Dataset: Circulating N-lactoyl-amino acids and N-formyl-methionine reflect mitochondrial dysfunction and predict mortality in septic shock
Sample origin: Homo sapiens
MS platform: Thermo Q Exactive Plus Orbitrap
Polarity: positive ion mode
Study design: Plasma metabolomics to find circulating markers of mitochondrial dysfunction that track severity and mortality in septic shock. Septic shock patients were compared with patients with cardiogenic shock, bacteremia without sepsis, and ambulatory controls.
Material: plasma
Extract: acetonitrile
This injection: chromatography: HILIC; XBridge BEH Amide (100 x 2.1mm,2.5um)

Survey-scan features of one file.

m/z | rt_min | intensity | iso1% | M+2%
91.054 | 3.70 | 8.1e6 | 7 | -
713.067 | 3.70 | 6.4e6 | 9 | 80
247.108 | 3.70 | 5.5e6 | 13 | -
711.070 | 3.70 | 5.3e6 | 13 | -
129.066 | 3.70 | 5.1e6 | 6 | -
280.154 | 3.70 | 4.4e6 | 16 | 1
147.076 | 3.70 | 4.0e6 | 5 | -
304.212 | 3.70 | 3.6e6 | 16 | -
338.050 | 3.70 | 3.3e6 | - | -
136.076 | 3.70 | 3.0e6 | 9 | -
717.061 | 3.70 | 2.9e6 | 8 | 39
340.047 | 3.70 | 2.6e6 | - | -
709.073 | 3.70 | 2.5e6 | 10 | -
304.129 | 3.70 | 2.1e6 | 13 | -
446.054 | 3.70 | 1.9e6 | - | -
336.053 | 3.70 | 1.7e6 | - | -
313.085 | 3.72 | 6.6e6 | 14 | 5
302.123 | 3.72 | 2.6e6 | - | -
172.097 | 3.74 | 3.5e8 | 9 | 1
126.091 | 3.74 | 2.1e8 | 7 | -
154.086 | 3.74 | 1.1e7 | 8 | -
98.097 | 3.74 | 3.4e6 | - | -
500.285 | 3.74 | 3.3e6 | 27 | 7
170.081 | 3.74 | 3.0e6 | 8 | 8
343.186 | 3.74 | 2.0e6 | 13 | -
130.061 | 3.78 | 1.5e7 | 4 | -
271.092 | 3.78 | 3.2e6 | 11 | -
255.227 | 3.80 | 4.4e7 | 11 | 1
121.029 | 3.80 | 1.3e7 | 7 | -
196.061 | 3.80 | 5.2e6 | 10 | -
421.160 | 3.82 | 3.3e6 | 21 | 4
162.055 | 3.86 | 7.4e6 | 9 | -
246.170 | 3.86 | 6.0e6 | 13 | 1
112.039 | 3.86 | 2.5e6 | 5 | -
201.033 | 3.86 | 1.7e6 | - | -
134.060 | 3.88 | 2.0e6 | - | -
100.076 | 3.94 | 3.4e6 | 9 | -
189.074 | 3.94 | 1.7e6 | 6 | -
174.113 | 3.96 | 4.0e6 | 9 | -
100.076 | 3.98 | 5.9e6 | 5 | -
